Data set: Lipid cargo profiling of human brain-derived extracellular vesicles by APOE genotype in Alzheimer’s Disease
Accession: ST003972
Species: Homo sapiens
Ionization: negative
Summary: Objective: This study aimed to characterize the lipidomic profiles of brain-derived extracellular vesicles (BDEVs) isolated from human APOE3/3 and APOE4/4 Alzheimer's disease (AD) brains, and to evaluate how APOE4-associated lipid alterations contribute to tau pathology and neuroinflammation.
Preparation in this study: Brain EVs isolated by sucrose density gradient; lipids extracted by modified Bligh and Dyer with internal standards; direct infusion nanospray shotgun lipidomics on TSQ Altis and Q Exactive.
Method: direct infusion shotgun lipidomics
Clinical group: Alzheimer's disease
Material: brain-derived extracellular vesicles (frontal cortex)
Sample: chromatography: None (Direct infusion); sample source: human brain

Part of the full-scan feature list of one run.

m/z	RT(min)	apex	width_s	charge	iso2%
736.989	1.15	5.9e4	6	-	-
859.934	1.15	5.4e4	17	-	-
838.941	1.16	4.7e4	6	-	-
876.431	1.19	4.9e4	6	-	-
714.500	1.19	5.6e4	4	-	-
698.974	1.19	4.9e4	5	2	-
650.943	1.21	7.8e4	4	-	-
922.657	1.21	6.4e4	13	-	-
701.947	1.21	6.2e4	5	-	-
643.555	1.21	5.8e4	5	-	-
909.638	1.21	5.0e4	4	-	-
754.538	1.21	4.9e4	8	-	-
827.493	1.23	4.4e4	4	-	-
670.960	1.24	6.5e4	11	-	-
636.957	1.24	6.2e4	13	-	-
758.937	1.24	6.1e4	8	-	-
670.944	1.24	5.9e4	22	-	-
700.501	1.24	5.5e4	6	-	-
578.275	1.24	4.9e4	5	-	-
568.970	1.24	4.6e4	6	-	-
886.923	1.24	4.2e4	5	-	-
842.952	1.24	3.9e4	5	-	-
986.918	1.25	4.6e4	8	-	-
804.540	1.26	7.4e4	9	-	-
778.540	1.26	7.3e4	12	-	-
870.515	1.26	6.9e4	3	-	-
807.504	1.26	6.3e4	4	-	-
900.527	1.26	6.1e4	9	-	-
866.519	1.26	6.1e4	9	-	-
856.499	1.26	5.9e4	11	-	-
940.831	1.26	5.9e4	8	-	-
818.490	1.26	5.4e4	10	-	-
668.964	1.28	3.3e4	8	-	-
752.946	1.29	3.4e4	6	-	-
949.530	1.30	6.9e4	3	-	-
754.516	1.30	5.5e4	10	-	-
798.563	1.30	5.3e4	4	-	-
570.949	1.30	4.5e4	3	-	-
986.937	1.31	5.0e4	6	-	-
720.956	1.31	3.3e4	7	-	-
820.951	1.31	2.7e4	4	-	-
850.647	1.32	8.3e4	13	-	-
823.627	1.32	7.1e4	3	-	-
784.512	1.32	6.8e4	4	-	-
915.644	1.32	6.1e4	19	-	-
935.670	1.32	6.1e4	9	-	-
784.939	1.32	6.0e4	6	-	-
699.478	1.32	5.8e4	3	-	-
644.960	1.32	5.5e4	7	-	-
835.647	1.32	5.4e4	12	-	-
941.923	1.32	5.2e4	4	-	-
594.963	1.32	5.1e4	5	-	-
736.989	1.32	5.0e4	8	-	-
724.948	1.32	4.9e4	5	-	-
622.373	1.32	4.6e4	4	-	-
575.445	1.32	4.5e4	6	-	-
701.946	1.32	4.3e4	5	-	-
905.658	1.33	1.1e5	4	-	-
901.546	1.33	9.0e4	4	-	-
975.923	1.33	7.1e4	10	-	-
691.946	1.33	6.9e4	5	-	-
845.630	1.33	6.2e4	14	-	-
867.932	1.33	5.7e4	15	-	-
760.443	1.33	5.7e4	6	-	-
772.536	1.33	5.5e4	8	-	-
631.508	1.33	5.2e4	11	-	-
804.955	1.33	5.1e4	13	-	-
900.927	1.33	4.7e4	4	-	-
660.449	1.33	5.0e4	6	-	-
658.950	1.34	3.9e4	4	-	-
791.940	1.34	3.8e4	6	-	-
568.970	1.34	3.7e4	3	-	-
677.492	1.38	4.5e4	3	-	-
827.493	1.38	4.3e4	9	-	-
660.554	1.38	3.6e4	3	-	-
952.932	1.38	3.0e4	3	-	-
790.538	1.39	1.1e5	7	-	-
890.933	1.39	8.1e4	6	-	-
793.439	1.39	6.1e4	13	-	-
850.931	1.39	5.3e4	15	-	-
675.271	1.39	5.0e4	2	-	-
894.945	1.42	1.0e5	4	-	-
796.600	1.42	7.9e4	14	-	-
823.565	1.42	7.1e4	13	-	-
739.004	1.42	7.0e4	6	-	-
893.538	1.42	6.8e4	4	-	-
886.943	1.42	6.0e4	15	-	-
593.451	1.42	5.9e4	13	-	-
807.552	1.43	7.8e4	9	-	-
800.934	1.43	6.9e4	5	-	-
838.940	1.43	5.6e4	15	-	-
986.918	1.43	5.1e4	8	-	-
743.543	1.44	1.1e5	5	-	-
619.918	1.44	1.0e5	6	-	-
859.534	1.44	8.9e4	3	-	-
900.624	1.44	8.6e4	5	-	-
844.533	1.44	8.4e4	4	-	-
911.566	1.44	8.3e4	8	-	-
807.538	1.44	8.0e4	5	-	-
877.628	1.44	7.7e4	5	-	-
